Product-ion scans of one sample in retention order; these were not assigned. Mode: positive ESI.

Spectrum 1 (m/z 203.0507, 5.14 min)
114.999 31
116.974 34
128.025 35
128.985 41
132.027 33
135.027 40
140.960 100
142.993 54
145.006 32
161.006 34
164.968 44
166.990 34
170.944 35
184.972 43

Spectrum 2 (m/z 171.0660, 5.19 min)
97.041 45
116.930 52
116.986 39
118.919 44
119.927 15
120.951 43
128.048 51
131.983 40
138.954 100
152.996 50
156.978 56
166.964 49

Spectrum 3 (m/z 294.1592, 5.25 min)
127.036 11
132.101 20
136.064 13
142.084 11
144.104 16
161.069 14
210.119 14
212.129 21
230.137 92
257.976 10
258.135 74
259.139 15
259.970 11
276.146 100

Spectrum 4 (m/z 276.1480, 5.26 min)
131.006 61
145.065 36
146.927 36
156.987 34
158.967 46
159.963 34
167.896 32
175.926 33
182.959 36
183.920 34
198.932 91
203.939 38
216.942 52
234.952 100

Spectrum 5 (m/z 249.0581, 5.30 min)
116.016 100
118.926 70
138.964 53
144.010 53
146.027 59
157.041 38
168.923 61
181.920 38
184.931 54
198.931 86
216.938 68
217.950 40
225.151 42
234.943 62

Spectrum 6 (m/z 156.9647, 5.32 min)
64.040 36
72.100 29
116.930 71
116.989 34
118.937 33
123.037 36
125.079 36
127.035 58
130.079 35
133.958 40
134.944 100
134.970 42
138.037 40
152.956 34

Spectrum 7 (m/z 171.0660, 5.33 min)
82.929 24
104.996 22
116.935 23
120.082 22
120.947 26
122.093 9
131.001 16
134.939 21
135.939 15
138.952 100
156.966 20
157.952 23
160.910 17

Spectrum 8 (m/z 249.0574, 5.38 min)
120.961 26
137.078 27
144.010 37
146.028 37
148.909 26
154.955 28
158.060 28
178.936 28
184.903 28
184.979 47
198.928 71
216.935 71
218.952 47
234.949 100

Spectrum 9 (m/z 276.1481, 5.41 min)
131.000 57
136.933 41
149.023 66
164.986 32
165.943 34
171.051 51
176.899 60
181.017 35
182.908 32
183.913 40
198.931 100
216.945 67
222.129 31
234.952 89

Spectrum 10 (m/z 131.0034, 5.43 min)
45.073 72
80.091 66
104.038 45
116.933 100
117.932 64
118.919 49

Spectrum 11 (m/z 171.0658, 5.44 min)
78.109 22
116.934 48
117.932 20
118.921 73
120.938 34
120.953 27
121.003 33
134.937 25
137.057 31
138.954 100
155.032 29
155.900 21
156.965 85
163.966 38

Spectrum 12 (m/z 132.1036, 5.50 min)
102.903 23
116.932 100
117.939 27
118.926 39

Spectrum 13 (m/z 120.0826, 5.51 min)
59.004 5
113.961 34
116.932 100
117.954 34
118.064 46
118.088 31

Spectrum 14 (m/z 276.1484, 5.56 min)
116.936 33
120.953 35
131.004 35
134.946 41
136.937 42
138.966 38
183.908 51
198.931 100
201.048 39
208.926 34
216.939 86
217.945 40
234.959 83
244.930 32

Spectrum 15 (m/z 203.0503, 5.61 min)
122.950 41
134.944 47
140.959 100
145.013 30
153.979 28
154.964 34
156.969 34
158.974 70
161.971 30
164.972 52
166.961 45
169.952 31
176.983 63
181.993 38

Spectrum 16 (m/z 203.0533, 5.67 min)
122.948 52
134.942 61
138.962 79
140.961 83
142.991 70
146.950 53
158.966 100
160.977 73
164.965 56
166.960 51
168.928 53
175.983 53
176.976 58
184.971 52

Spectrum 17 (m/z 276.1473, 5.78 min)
131.003 42
131.947 25
149.024 33
151.931 22
183.915 20
198.934 100
200.950 34
206.906 20
216.937 72
221.880 22
223.165 24
234.951 62
236.949 25
244.940 23

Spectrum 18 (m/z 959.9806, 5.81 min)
169.075 44
171.068 100
192.858 6
274.090 46
276.174 11
505.141 34
545.020 32
612.694 34
650.843 34
687.708 30
701.706 35
871.664 11
903.014 21
958.002 36

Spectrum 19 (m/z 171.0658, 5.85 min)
116.933 33
118.917 12
120.946 15
136.938 21
138.952 100
139.956 14
152.947 8
156.959 38
166.962 20

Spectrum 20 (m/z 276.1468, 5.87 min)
101.948 23
116.932 37
134.947 25
149.027 22
149.913 25
167.919 37
172.955 25
175.035 23
188.957 22
198.931 100
204.932 23
216.944 63
218.939 36
234.954 36

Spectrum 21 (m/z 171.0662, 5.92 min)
62.094 15
115.059 20
116.933 37
118.941 39
119.062 23
120.942 30
120.948 26
121.084 14
130.998 14
132.903 20
134.949 20
138.953 100
154.956 22
156.961 73

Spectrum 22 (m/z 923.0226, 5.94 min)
153.987 20
246.923 15
256.959 15
322.946 17
324.958 15
429.952 16
453.941 19
565.940 25
677.978 30
679.006 17
720.796 15
789.981 20
791.004 24
923.016 100

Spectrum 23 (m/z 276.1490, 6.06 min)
116.932 74
131.004 73
134.941 30
149.019 30
159.935 30
164.946 32
176.934 44
183.915 41
186.035 33
198.936 55
203.914 30
216.897 31
216.941 100
234.951 75

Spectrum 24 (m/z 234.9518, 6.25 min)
131.026 52
145.009 44
146.077 38
164.933 40
172.954 46
178.917 40
178.965 45
195.912 40
198.927 88
200.931 47
202.912 38
216.937 88
218.943 66
234.951 100

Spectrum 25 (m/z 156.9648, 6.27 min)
112.027 56
113.999 47
116.929 57
116.978 100
117.937 44
118.923 54
121.992 56
129.098 49
134.943 67
135.014 52
136.980 59
137.020 37
137.964 55
138.956 95

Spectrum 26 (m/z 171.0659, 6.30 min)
85.076 45
102.076 31
116.935 49
120.947 36
121.946 38
122.950 30
131.970 26
134.942 27
136.945 36
138.951 100
138.985 46
140.944 33
156.962 98
157.970 30

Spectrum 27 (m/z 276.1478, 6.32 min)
130.969 56
131.001 55
134.942 73
158.930 90
170.905 54
177.914 74
180.920 61
183.914 69
198.935 100
216.941 52
234.953 92
240.886 53
242.066 52
252.970 81

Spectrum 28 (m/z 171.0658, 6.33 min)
52.969 20
97.121 19
116.934 100
118.924 22
120.942 22
120.951 18
120.953 20
121.084 19
122.958 16
132.004 20
138.952 46
145.950 22
156.964 61
164.902 19

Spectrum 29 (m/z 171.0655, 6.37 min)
116.935 56
118.008 15
118.921 8
120.078 18
120.943 54
121.085 20
131.003 20
134.947 23
135.012 15
138.951 100
153.004 10
156.964 60
156.983 24
166.941 12

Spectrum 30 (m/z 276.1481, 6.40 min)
131.028 21
160.910 28
173.929 20
186.928 34
190.925 21
194.912 25
198.931 100
199.933 33
199.998 19
200.958 19
216.939 41
234.951 40
235.971 21
245.924 21

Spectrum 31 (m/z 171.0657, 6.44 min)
116.928 40
117.943 27
120.080 35
120.942 72
120.958 68
127.938 41
132.137 16
134.940 35
138.912 30
138.951 100
139.955 47
156.964 73
157.959 46
164.851 15

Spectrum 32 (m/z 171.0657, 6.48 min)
45.001 31
48.901 50
98.865 34
116.931 70
118.939 30
120.939 58
120.955 38
134.943 30
136.950 38
138.953 100
139.085 30
156.966 87
157.963 28
163.972 36

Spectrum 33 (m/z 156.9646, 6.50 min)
47.920 39
112.029 59
114.989 42
115.978 40
116.933 47
116.982 100
118.925 65
121.959 54
127.055 46
134.944 49
136.936 45
138.957 82
141.003 39
153.021 45

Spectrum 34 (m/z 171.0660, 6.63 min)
55.014 25
64.991 32
116.932 54
120.943 100
121.082 29
127.055 22
138.952 55
151.943 28
153.959 25
156.828 26
156.962 96
160.910 29
167.975 27
168.930 22

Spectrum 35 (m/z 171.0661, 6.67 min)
116.931 23
120.918 24
128.990 31
132.904 25
134.942 34
138.952 100
139.001 7
139.834 11
140.958 13
149.943 30
152.947 21
156.962 58
165.076 32

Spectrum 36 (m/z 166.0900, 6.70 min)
116.909 10
116.929 23
118.066 8
118.934 12
119.088 9
120.081 100
121.079 15
124.098 8
126.027 10
126.041 8
126.943 8
132.009 9
134.943 8
145.952 10

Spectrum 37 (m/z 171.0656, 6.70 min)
116.931 35
118.930 18
119.064 21
120.951 25
127.102 18
127.942 19
134.941 24
138.004 21
138.954 100
139.942 20
140.939 19
144.961 20
156.959 55
156.982 22

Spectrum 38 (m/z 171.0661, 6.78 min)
46.038 21
116.935 21
118.924 19
120.947 21
121.087 22
134.945 25
135.926 26
138.950 82
154.966 17
156.960 100
158.183 23
162.901 30
162.927 22
164.994 17

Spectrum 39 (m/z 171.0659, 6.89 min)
44.997 16
58.960 15
115.112 16
116.934 51
118.923 26
120.943 32
121.093 13
134.937 14
138.951 60
138.969 12
138.977 14
139.019 14
156.963 100
158.971 12

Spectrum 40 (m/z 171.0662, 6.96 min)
56.028 15
116.933 28
118.917 12
120.938 12
120.959 15
120.975 15
134.941 22
136.934 17
138.950 100
139.008 16
139.959 12
156.963 49
158.976 14
166.977 15

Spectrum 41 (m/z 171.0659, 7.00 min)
116.931 14
117.055 9
117.976 7
118.921 16
120.940 49
120.966 21
126.952 24
134.945 10
138.953 100
156.962 74
156.987 17
157.010 13
162.899 11
166.957 22

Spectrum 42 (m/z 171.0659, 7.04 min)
116.932 31
117.932 25
119.899 23
120.939 47
120.956 27
121.082 20
134.943 28
138.954 84
148.946 20
156.962 100
157.963 23
165.086 16
166.956 16
167.036 20

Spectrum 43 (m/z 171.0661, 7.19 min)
116.931 44
120.951 58
121.087 23
122.093 23
122.957 32
127.053 23
134.937 24
134.958 25
136.947 27
138.953 100
138.982 23
139.949 46
156.965 34
157.960 44

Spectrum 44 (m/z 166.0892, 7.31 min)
97.033 22
116.932 43
116.988 24
117.059 26
118.921 20
119.075 15
120.080 100
121.086 40
124.080 24
132.945 7
134.940 16
134.995 18
141.069 19

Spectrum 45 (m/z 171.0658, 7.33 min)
100.023 13
116.932 14
116.971 10
120.944 13
121.093 12
122.086 10
122.947 14
136.999 12
138.951 100
153.060 14
156.962 19
156.984 17
158.976 10
160.920 12

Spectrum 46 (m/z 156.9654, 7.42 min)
109.002 40
112.027 42
116.934 78
117.928 42
118.934 38
134.945 100
135.011 45
137.971 43
138.952 42
139.038 40
144.992 45
146.979 42
147.959 46
155.099 50

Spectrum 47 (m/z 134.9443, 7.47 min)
115.080 11
116.933 100
121.095 21
123.048 6
127.026 15
130.996 18
134.941 16

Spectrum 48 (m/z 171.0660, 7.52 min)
44.979 2
109.054 15
116.930 28
120.953 17
122.108 17
126.087 10
134.947 15
136.936 17
136.996 17
138.952 72
152.955 17
156.960 100
159.204 6

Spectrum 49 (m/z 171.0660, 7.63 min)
116.933 31
118.921 21
118.943 25
120.946 28
120.986 13
122.080 20
122.943 30
134.946 24
136.910 21
136.929 25
138.955 89
156.963 100
157.966 34
159.124 16

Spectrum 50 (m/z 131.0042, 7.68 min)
45.236 3
116.931 100
118.917 24

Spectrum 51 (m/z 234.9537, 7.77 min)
73.917 45
112.048 50
131.002 72
138.964 66
174.978 46
175.926 45
177.013 61
183.934 46
187.029 54
192.951 50
200.928 62
216.933 80
216.951 72
234.952 100

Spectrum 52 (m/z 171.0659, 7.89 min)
116.936 34
117.073 19
118.932 23
120.078 15
120.947 30
122.086 21
122.954 21
134.944 21
134.961 20
138.951 100
139.957 20
148.941 14
156.961 78
163.977 21

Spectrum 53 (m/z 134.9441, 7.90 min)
49.956 46
53.966 39
116.933 100
118.923 32
126.972 38
131.005 27
132.963 39
134.943 77

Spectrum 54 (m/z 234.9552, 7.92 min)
131.004 84
140.979 37
155.109 43
172.929 44
176.012 36
176.972 33
185.987 38
193.054 37
198.927 71
199.946 40
200.931 99
211.068 35
216.936 67
234.951 100

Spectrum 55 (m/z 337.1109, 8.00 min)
161.031 27
196.924 27
204.061 27
252.921 29
264.899 29
279.921 30
284.910 27
289.286 28
294.930 31
298.914 29
314.919 28
329.988 27
335.217 29
337.107 100

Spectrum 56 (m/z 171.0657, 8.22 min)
87.911 18
107.855 23
116.929 55
117.935 25
118.926 19
120.954 36
121.080 19
132.903 19
134.940 19
138.950 100
139.951 39
150.915 20
154.953 22
156.964 77

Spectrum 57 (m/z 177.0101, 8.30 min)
112.029 23
117.008 29
120.953 34
131.005 49
132.004 48
134.938 34
138.955 54
140.958 61
149.006 41
156.962 100
157.965 46
158.967 71
159.973 24
174.974 67

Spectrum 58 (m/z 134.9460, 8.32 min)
68.065 17
80.111 14
86.084 31
115.965 27
116.932 100
117.027 13
119.010 29
119.956 29
124.923 26
130.998 32
134.944 38

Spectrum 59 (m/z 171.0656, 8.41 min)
98.100 11
116.935 23
118.923 13
120.951 34
121.084 12
134.940 11
136.966 19
138.076 14
138.951 100
142.965 18
151.906 11
156.961 69
158.976 14
162.891 13

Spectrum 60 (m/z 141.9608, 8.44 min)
116.939 48
122.051 47
131.001 100
138.989 52
140.034 49

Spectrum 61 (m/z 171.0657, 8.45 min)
89.942 20
115.056 22
116.935 16
116.944 19
116.969 16
121.095 16
134.944 19
138.954 100
143.055 16
148.953 18
152.955 15
156.962 63
163.013 16
164.991 15

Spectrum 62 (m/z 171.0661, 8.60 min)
98.039 14
111.004 15
116.929 22
120.948 14
134.866 12
134.945 8
136.945 13
138.952 100
139.956 11
156.960 36

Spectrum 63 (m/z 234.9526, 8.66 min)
115.041 45
131.000 93
140.958 73
142.114 48
172.952 48
176.059 49
177.009 66
191.937 53
198.927 62
202.027 48
214.990 55
216.934 100
218.939 52
234.950 62

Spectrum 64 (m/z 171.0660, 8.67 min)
53.962 19
116.931 70
119.073 24
120.941 23
121.941 33
134.942 63
138.952 100
139.961 20
143.000 3
156.086 19
156.961 76
165.014 23

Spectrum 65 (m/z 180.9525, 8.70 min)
120.955 44
122.066 51
122.945 71
123.045 44
124.986 57
130.997 76
134.941 61
137.082 44
138.961 53
140.960 100
140.987 48
141.961 84
156.974 83
158.977 60

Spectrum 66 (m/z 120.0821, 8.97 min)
45.411 12
72.912 39
85.653 15
94.736 15
116.935 100

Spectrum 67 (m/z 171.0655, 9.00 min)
47.009 22
93.907 25
116.934 48
120.966 22
122.958 29
134.942 21
134.997 18
138.952 100
139.952 22
141.939 13
152.950 13
156.964 92
166.900 12
166.972 22

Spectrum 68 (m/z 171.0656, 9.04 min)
109.112 33
116.931 47
116.952 26
119.069 29
120.938 32
120.948 27
120.960 30
124.924 41
134.937 36
138.954 57
151.099 29
156.965 100
159.051 31
160.909 32

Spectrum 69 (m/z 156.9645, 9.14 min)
116.932 99
116.973 43
117.933 31
120.023 47
120.940 49
125.052 37
132.075 37
133.101 47
134.943 100
136.936 29
137.966 36
140.945 35
141.958 38
153.063 44

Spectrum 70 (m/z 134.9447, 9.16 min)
116.121 14
116.933 50
118.915 14
119.043 53
120.924 35
122.071 38
131.005 100
134.946 33

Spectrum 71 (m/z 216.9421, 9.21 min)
118.926 59
129.051 61
130.068 60
132.040 60
135.044 72
136.917 100
136.938 88
158.062 96
158.967 77
174.970 73
174.990 60
177.004 61
191.942 61
200.002 58

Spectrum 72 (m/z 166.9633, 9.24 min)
116.933 12
117.055 12
117.115 13
118.943 14
120.081 100
121.084 28
122.084 12
125.985 18
133.010 15
145.009 14
150.013 14
152.949 12
154.953 14
164.981 12

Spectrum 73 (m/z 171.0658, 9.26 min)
107.063 16
116.929 33
118.919 33
119.084 24
120.950 31
132.903 14
138.862 15
138.953 50
139.948 21
146.974 21
153.001 20
156.962 100
156.986 20
157.961 29

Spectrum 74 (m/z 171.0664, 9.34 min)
112.988 17
115.973 20
116.932 24
117.934 19
124.020 18
125.997 18
127.946 40
133.976 18
134.943 37
138.952 76
139.970 18
154.958 18
156.962 100
157.958 19

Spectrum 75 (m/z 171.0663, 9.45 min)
71.076 10
116.934 15
118.122 11
121.027 9
121.941 9
128.958 17
134.944 17
138.951 100
139.954 11
143.081 11
152.972 10
156.963 38
157.972 9
160.912 13

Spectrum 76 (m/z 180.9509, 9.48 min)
116.931 71
122.954 48
125.988 30
131.001 35
134.942 58
136.076 47
138.958 45
141.960 100
143.995 35
158.007 29
158.973 49
163.967 34
164.970 52
176.976 30

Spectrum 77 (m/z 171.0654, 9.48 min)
120.086 14
121.084 20
124.930 19
125.986 14
131.019 15
132.000 68
135.942 17
136.947 15
138.954 67
139.955 15
154.948 16
156.961 100
156.990 28
163.969 16

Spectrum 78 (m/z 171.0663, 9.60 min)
108.853 27
109.012 24
116.931 43
118.921 19
120.938 25
120.957 12
121.941 27
133.923 18
134.942 24
138.954 100
139.956 29
152.945 17
156.964 56
163.961 21

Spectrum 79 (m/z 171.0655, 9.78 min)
49.004 16
116.933 18
118.928 21
120.940 15
120.957 17
133.013 29
138.952 100
138.969 50
155.027 16
156.962 32
156.989 17
157.965 16
163.008 19
166.951 19

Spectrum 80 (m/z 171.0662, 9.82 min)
98.117 22
116.932 47
117.932 17
127.942 21
132.910 17
134.942 18
138.953 100
139.949 19
139.968 19
140.960 19
145.966 27
152.954 20
156.965 84
163.966 21

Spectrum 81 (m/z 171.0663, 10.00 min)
115.050 16
116.930 19
122.958 13
127.936 12
132.903 11
136.931 16
138.952 100
138.977 13
139.945 13
139.975 13
148.115 12
156.962 50
158.964 10
164.917 10

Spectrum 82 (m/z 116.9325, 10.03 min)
56.365 35
78.044 4
104.026 34
116.936 100

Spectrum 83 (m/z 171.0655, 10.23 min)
84.103 20
96.021 19
116.930 20
118.928 21
120.950 30
122.951 20
128.906 21
134.942 36
136.950 44
138.951 73
139.951 22
140.906 16
156.963 100
160.907 24

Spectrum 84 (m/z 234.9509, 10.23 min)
102.030 30
111.128 32
131.002 100
134.944 36
136.078 31
143.952 31
164.043 38
165.896 34
168.924 57
176.944 30
177.007 39
186.994 32
198.928 79
217.940 49

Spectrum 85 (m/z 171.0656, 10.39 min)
116.935 19
119.921 16
120.943 20
120.950 29
120.955 31
134.947 21
138.952 100
149.976 3
151.963 24
152.945 57
156.962 82
157.967 23
160.935 18
168.055 19

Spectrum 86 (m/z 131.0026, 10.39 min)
45.628 4
51.424 18
116.931 100
117.361 14
120.942 26
124.717 18
124.937 23

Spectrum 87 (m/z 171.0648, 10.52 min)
71.003 8
95.858 5
116.930 17
119.932 20
120.952 15
123.092 17
127.942 21
134.947 23
138.914 14
138.951 100
139.952 46
148.948 19
156.963 59
163.964 27

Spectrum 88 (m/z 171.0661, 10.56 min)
95.877 19
97.877 15
116.935 45
118.889 13
120.938 15
120.959 12
134.943 14
136.947 22
138.832 14
138.952 100
139.960 16
148.948 15
149.043 17
156.963 42

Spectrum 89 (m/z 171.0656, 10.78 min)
107.993 15
115.027 17
116.930 14
119.083 14
120.960 14
125.989 13
127.888 14
131.003 17
132.004 17
134.940 14
134.961 17
138.955 55
156.961 100
158.971 19

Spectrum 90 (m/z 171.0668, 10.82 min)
90.863 18
108.842 7
114.922 12
116.934 22
120.940 37
134.841 16
134.941 18
136.938 17
138.953 100
149.950 16
152.989 5
156.965 65
160.968 17
165.913 17

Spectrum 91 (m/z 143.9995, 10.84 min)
83.020 16
116.967 100
134.942 58
140.027 92

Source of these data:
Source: Homo sapiens
Instrument: maXis
Preparation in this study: Sputum collected in liquid nitrogen dewar; extracted with ethyl acetate and methanol; 1 hour HPLC run on maXis QTOF.
Sample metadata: material: sputum; method: maXis, HPLC 1 hour; clinical group: cystic fibrosis
Data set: HPLC CF Sputa Ex v St May 2014 maxis
